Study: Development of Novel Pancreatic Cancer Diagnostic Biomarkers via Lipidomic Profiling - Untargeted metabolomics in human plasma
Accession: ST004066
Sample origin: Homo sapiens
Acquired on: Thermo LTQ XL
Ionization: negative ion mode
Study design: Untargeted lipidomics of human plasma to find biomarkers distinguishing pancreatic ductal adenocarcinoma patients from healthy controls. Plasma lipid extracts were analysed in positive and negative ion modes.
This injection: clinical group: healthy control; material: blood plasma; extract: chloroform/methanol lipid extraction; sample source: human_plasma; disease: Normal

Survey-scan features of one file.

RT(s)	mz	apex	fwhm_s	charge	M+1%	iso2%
259	297.242	3.5e4	4	-	-	-
259	622.331	3.3e4	4	-	-	-
260	112.985	8.1e5	19	-	-	-
260	102.957	5.1e4	10	-	-	-
261	316.946	8.4e4	16	-	-	-
261	462.297	6.5e4	4	-	-	-
262	526.349	1.9e5	5	1	28	-
262	479.354	9.2e4	9	-	-	-
263	395.218	1.5e5	4	-	-	-
263	745.607	1.1e5	8	1	42	-
264	327.232	8.8e5	4	1	24	-
264	283.242	5.2e4	2	-	-	-
265	480.307	7.6e4	4	-	-	-
265	636.346	4.8e4	4	-	-	-
265	669.576	1.1e5	10	1	41	-
266	552.364	5.2e4	3	-	-	-
268	248.959	2.0e5	4	-	-	-
268	180.972	1.8e5	17	-	-	-
268	659.547	5.6e4	4	-	-	-
269	465.302	1.7e6	5	1	30	5
269	303.232	3.0e5	6	1	22	-
269	493.370	9.5e4	3	-	-	-
269	396.216	1.2e5	4	-	-	-
269	359.290	1.2e5	2	-	-	-
270	445.330	7.1e4	3	-	-	-
270	279.232	6.5e5	3	1	21	-
270	389.207	1.6e5	4	-	-	-
270	299.258	1.2e5	2	-	-	-
271	363.208	3.8e5	4	-	-	-
272	480.307	5.8e5	4	1	25	-
272	568.359	1.0e6	8	1	29	5
274	558.332	3.7e4	4	-	-	-
275	636.346	6.0e4	6	-	-	-
275	218.971	3.0e4	4	-	-	-
276	493.370	1.9e4	3	-	-	-
278	480.319	3.0e4	4	-	-	-
280	157.011	4.6e4	7	-	-	-
280	507.385	4.1e4	7	-	-	-
280	479.318	1.1e5	8	-	-	-
280	102.957	6.3e4	6	-	-	-
280	238.930	4.2e4	5	-	-	-
283	299.258	1.8e5	6	-	-	-
284	464.312	3.0e5	4	-	-	-
284	327.289	1.5e5	6	-	-	-
284	297.242	4.8e4	3	-	-	-
284	580.336	6.2e4	3	-	-	-
286	180.972	4.1e5	13	-	-	-
286	255.232	1.1e5	4	-	-	-
286	384.934	1.1e5	14	-	-	-
286	365.207	1.0e5	4	-	-	-
286	339.208	6.8e4	3	-	-	-
286	325.273	5.2e4	3	-	-	-
286	521.401	5.0e4	4	-	-	-
286	174.956	3.9e4	14	-	-	-
286	493.333	1.8e5	8	1	30	-
290	391.223	8.0e4	5	-	-	-
290	409.367	4.2e4	3	-	-	-
290	281.247	3.2e5	5	1	19	-
290	365.223	5.4e4	4	-	-	-
290	139.007	4.2e4	11	-	-	-
290	349.234	3.7e4	3	-	-	-
291	112.985	1.6e6	14	-	-	-
291	248.959	5.5e5	14	-	-	-
291	316.947	2.9e5	14	-	-	-
292	187.006	4.3e4	12	-	-	-
293	334.250	1.5e5	5	-	-	-
293	344.279	1.3e5	5	-	-	-
293	393.276	1.1e5	9	-	-	-
293	102.957	7.0e4	12	-	-	-
293	238.931	4.4e4	6	-	-	-
293	154.974	3.3e4	7	-	-	-
294	404.300	6.1e4	3	-	-	-
294	157.011	4.7e4	3	-	-	-
298	377.292	1.4e5	5	-	-	-
298	387.321	1.4e5	5	-	-	-
299	299.232	9.5e4	4	-	-	-
300	564.341	8.7e5	5	1	34	7
301	346.175	1.3e6	5	1	18	-
301	857.513	1.3e5	7	1	52	-
304	833.514	2.1e5	6	1	44	-
304	409.309	6.1e4	3	-	-	-
304	154.974	4.7e4	15	-	-	-
304	115.161	4.5e4	6	-	-	-
304	145.751	3.8e4	6	-	-	-
305	883.530	3.1e4	6	-	-	-
308	384.934	3.9e4	13	-	-	-
308	859.530	2.8e4	9	-	-	-
311	430.352	4.1e4	4	-	-	-
313	491.338	1.0e5	3	-	-	-
313	157.011	6.3e4	12	-	-	-
313	129.975	3.3e4	10	-	-	-
313	238.930	2.5e4	12	-	-	-
318	283.263	1.4e5	4	-	-	-
318	591.387	5.5e4	4	-	-	-
319	393.238	8.7e4	6	-	-	-
319	370.277	7.9e4	8	-	-	-
320	367.239	1.3e5	5	-	-	-
320	835.529	7.3e4	7	1	43	-
320	353.304	7.0e4	4	-	-	-
322	457.236	5.7e4	2	-	-	-
322	115.161	5.5e4	6	-	-	-
322	145.745	5.1e4	2	-	-	-
322	909.544	4.2e4	6	-	-	-
322	115.177	3.9e4	3	-	-	-
323	885.544	5.6e5	8	1	54	16
325	139.007	7.2e4	15	-	-	-
325	465.302	5.9e4	10	-	-	-
325	343.993	9.0e4	23	-	-	-
326	192.972	4.7e4	7	-	-	-
328	861.546	1.8e5	10	1	48	-
328	282.969	5.6e4	9	-	-	-
328	218.971	5.0e4	9	-	-	-
328	172.966	3.6e4	8	-	-	-
328	293.174	6.0e4	16	-	-	-
328	187.006	5.2e4	16	-	-	-
329	605.402	4.7e4	4	-	-	-
331	327.263	1.5e5	5	-	-	-
337	888.564	2.4e4	8	-	-	-
344	293.174	2.4e4	7	-	-	-
345	157.011	3.0e4	26	-	-	-
347	112.985	7.8e5	27	-	-	-
347	102.957	3.8e4	24	-	-	-
347	129.975	2.5e4	20	-	-	-
349	180.972	1.9e5	27	-	-	-
350	238.931	2.8e4	21	-	-	-
351	248.959	2.5e5	25	-	-	-
351	316.946	1.3e5	24	-	-	-
352	306.918	1.8e4	16	-	-	-
352	863.560	1.6e4	8	-	-	-
352	170.944	1.3e4	6	-	-	-
352	452.921	1.8e4	11	-	-	-
353	384.933	4.9e4	20	-	-	-
353	557.454	1.4e4	4	-	-	-
356	729.611	3.9e4	7	1	53	-
356	113.989	1.8e4	16	-	-	-
358	709.643	1.7e4	3	-	-	-
361	719.530	2.0e5	7	1	40	10
361	787.517	2.9e4	7	1	42	-
362	172.966	1.4e4	34	-	-	-
364	653.580	3.5e4	6	1	42	-
369	745.546	1.5e5	8	1	45	12
370	813.534	1.8e4	8	-	-	-
372	554.476	2.1e4	5	-	-	-
375	316.946	5.4e4	9	-	-	-
375	102.957	1.8e4	14	-	-	-
375	113.989	1.3e4	7	-	-	-
375	139.007	1.2e4	13	-	-	-
375	798.524	1.1e4	3	-	-	-
376	248.959	1.4e5	16	-	-	-
376	384.934	1.6e4	7	-	-	-
381	733.547	7.1e4	8	1	43	-
381	801.533	1.0e4	4	-	-	-
382	774.524	2.8e4	8	1	46	-
383	118.992	1.2e4	31	-	-	-
386	744.560	1.7e4	4	-	-	-
387	800.540	1.8e4	5	-	-	-
391	102.975	2.5e4	5	-	-	-
393	824.539	8.7e4	10	1	49	-
394	110.984	4.1e4	20	-	-	-
395	850.555	9.5e3	9	-	-	-
395	157.011	8.5e3	4	-	-	-
398	154.974	1.3e5	15	-	-	-
398	826.555	3.3e4	6	1	53	-
398	800.539	2.5e4	6	1	51	-
398	250.144	2.0e4	14	-	-	-
403	747.562	2.0e5	9	1	44	11
409	850.556	5.6e4	10	1	50	14
411	762.503	1.7e4	7	1	46	-
412	513.348	1.2e4	5	-	-	-
412	720.494	8.0e3	4	-	-	-
414	773.578	1.2e4	4	-	-	-
414	776.540	1.1e4	6	-	-	-
414	206.988	6.0e3	7	-	-	-
417	582.507	1.7e4	7	-	-	-
419	826.556	7.5e4	8	1	52	15
419	91.004	7.5e3	14	-	-	-
422	115.176	6.8e3	5	-	-	-
424	804.563	1.4e4	13	-	-	-
427	102.976	6.2e4	24	-	-	-
427	128.975	5.2e4	29	-	-	-
429	802.555	9.4e4	14	1	44	-
434	746.509	2.3e4	8	1	42	-
436	828.571	3.6e4	21	1	53	-
436	343.993	9.1e3	9	-	-	-
436	115.177	6.8e3	10	-	-	-
437	180.973	1.4e4	8	-	-	-
437	139.007	6.8e3	27	-	-	-
440	852.571	2.4e4	7	1	53	-
444	722.509	3.4e5	5	1	44	11
444	772.524	3.6e4	5	-	-	-
445	112.985	9.9e5	3	-	-	-
445	469.322	7.9e4	11	1	27	-
445	764.520	3.1e4	5	-	-	-
447	112.985	2.5e6	6	1	2	-
449	748.524	3.8e5	7	1	51	12
449	129.975	2.5e4	3	-	-	-
450	140.994	1.5e5	11	-	-	-
450	495.322	9.8e4	11	1	27	-
451	180.972	7.8e4	6	-	-	-
451	698.509	7.4e4	4	1	46	-
